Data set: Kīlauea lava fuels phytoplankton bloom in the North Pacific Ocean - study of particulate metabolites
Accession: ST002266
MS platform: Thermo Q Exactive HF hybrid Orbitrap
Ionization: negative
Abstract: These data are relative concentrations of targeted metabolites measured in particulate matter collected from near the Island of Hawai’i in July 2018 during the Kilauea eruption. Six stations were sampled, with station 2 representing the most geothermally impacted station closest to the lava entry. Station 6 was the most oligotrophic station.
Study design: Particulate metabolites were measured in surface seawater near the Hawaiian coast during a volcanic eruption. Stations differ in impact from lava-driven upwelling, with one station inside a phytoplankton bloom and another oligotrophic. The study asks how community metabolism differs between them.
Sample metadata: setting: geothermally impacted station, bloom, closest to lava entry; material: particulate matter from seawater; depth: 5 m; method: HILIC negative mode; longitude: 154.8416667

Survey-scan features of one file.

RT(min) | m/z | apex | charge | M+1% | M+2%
21.03 | 131.035 | 9.1e4 | - | - | -
21.03 | 148.051 | 8.7e4 | - | - | -
21.03 | 143.915 | 8.4e4 | - | - | -
21.05 | 61.036 | 2.2e5 | - | - | -
21.05 | 172.976 | 9.0e4 | - | - | -
21.05 | 184.007 | 7.3e4 | - | - | -
21.06 | 60.974 | 1.2e5 | - | - | -
21.06 | 136.051 | 8.8e4 | - | - | -
21.06 | 171.067 | 6.9e4 | - | - | -
21.06 | 151.039 | 5.4e4 | - | - | -
21.08 | 283.880 | 2.4e5 | 2 | 39 | -
21.08 | 195.919 | 8.9e4 | - | - | -
21.09 | 149.962 | 1.3e5 | - | - | -
21.09 | 61.004 | 1.3e5 | - | - | -
21.11 | 314.882 | 2.4e5 | - | - | -
21.11 | 283.630 | 8.4e4 | - | - | -
21.13 | 134.981 | 6.8e4 | - | - | -
21.14 | 118.965 | 2.5e5 | - | - | -
21.14 | 61.027 | 2.3e5 | - | - | -
21.16 | 60.947 | 2.0e5 | - | - | -
21.16 | 249.884 | 1.8e5 | - | - | -
21.16 | 60.974 | 1.4e5 | - | - | -
21.17 | 214.080 | 2.5e5 | - | - | -
21.17 | 60.957 | 2.0e5 | - | - | -
21.17 | 172.976 | 9.1e4 | - | - | -
21.17 | 167.021 | 8.5e4 | - | - | -
21.17 | 250.925 | 7.0e4 | - | - | -
21.19 | 60.871 | 3.2e5 | - | - | -
21.19 | 282.870 | 9.0e4 | - | - | -
21.19 | 299.858 | 7.9e4 | - | - | -
21.19 | 348.858 | 7.0e4 | - | - | -
21.19 | 228.070 | 6.2e4 | - | - | -
21.21 | 61.010 | 1.3e5 | - | - | -
21.21 | 290.866 | 7.4e4 | - | - | -
21.22 | 174.941 | 8.5e4 | - | - | -
21.22 | 165.019 | 6.9e4 | - | - | -
21.24 | 303.877 | 1.6e5 | - | - | -
21.24 | 240.913 | 8.2e4 | - | - | -
21.24 | 284.878 | 6.8e4 | - | - | -
21.25 | 114.935 | 3.5e5 | - | - | -
21.25 | 216.949 | 5.4e4 | - | - | -
21.27 | 344.852 | 1.4e5 | - | - | -
21.28 | 288.902 | 8.5e4 | - | - | -
21.32 | 280.906 | 1.9e5 | - | - | -
21.32 | 99.925 | 1.1e5 | - | - | -
21.32 | 148.112 | 6.3e4 | - | - | -
21.33 | 256.891 | 3.3e5 | - | - | -
21.33 | 252.892 | 1.3e5 | - | - | -
21.33 | 118.040 | 1.0e5 | - | - | -
21.33 | 311.865 | 9.8e4 | - | - | -
21.33 | 353.850 | 9.4e4 | - | - | -
21.33 | 364.846 | 9.3e4 | - | - | -
21.35 | 261.891 | 1.4e5 | - | - | -
21.35 | 302.865 | 1.3e5 | - | - | -
21.35 | 227.772 | 1.1e5 | - | - | -
21.35 | 232.896 | 1.1e5 | - | - | -
21.35 | 335.852 | 1.0e5 | - | - | -
21.35 | 150.066 | 8.0e4 | - | - | -
21.35 | 354.874 | 7.6e4 | - | - | -
21.35 | 338.896 | 6.3e4 | - | - | -
21.38 | 240.871 | 6.8e4 | - | - | -
21.41 | 111.019 | 1.1e5 | - | - | -
21.41 | 61.004 | 9.0e4 | - | - | -
21.41 | 184.007 | 6.5e4 | - | - | -
21.41 | 228.070 | 5.9e4 | - | - | -
21.43 | 130.040 | 2.3e5 | - | - | -
21.43 | 227.776 | 1.3e5 | - | - | -
21.43 | 355.847 | 1.1e5 | - | - | -
21.43 | 95.024 | 8.7e4 | - | - | -
21.43 | 332.844 | 5.7e4 | - | - | -
21.44 | 294.877 | 1.6e5 | - | - | -
21.44 | 286.889 | 1.1e5 | - | - | -
21.46 | 237.125 | 1.2e5 | - | - | -
21.46 | 256.236 | 1.0e5 | - | - | -
21.46 | 172.916 | 9.0e4 | - | - | -
21.46 | 306.885 | 8.0e4 | - | - | -
21.46 | 116.959 | 6.6e4 | - | - | -
21.48 | 327.863 | 1.3e5 | - | - | -
21.48 | 211.918 | 1.2e5 | - | - | -
21.48 | 122.967 | 9.1e4 | - | - | -
21.48 | 330.872 | 8.5e4 | - | - | -
21.49 | 244.904 | 1.6e5 | - | - | -
21.49 | 162.959 | 1.4e5 | - | - | -
21.49 | 297.886 | 1.3e5 | - | - | -
21.49 | 296.883 | 1.3e5 | - | - | -
21.49 | 322.863 | 9.6e4 | - | - | -
21.51 | 222.915 | 3.0e5 | - | - | -
21.51 | 347.859 | 1.9e5 | - | - | -
21.51 | 256.911 | 1.1e5 | - | - | -
21.51 | 228.932 | 9.6e4 | - | - | -
21.51 | 64.000 | 9.6e4 | - | - | -
21.51 | 428.824 | 7.5e4 | - | - | -
21.54 | 186.078 | 2.8e5 | - | - | -
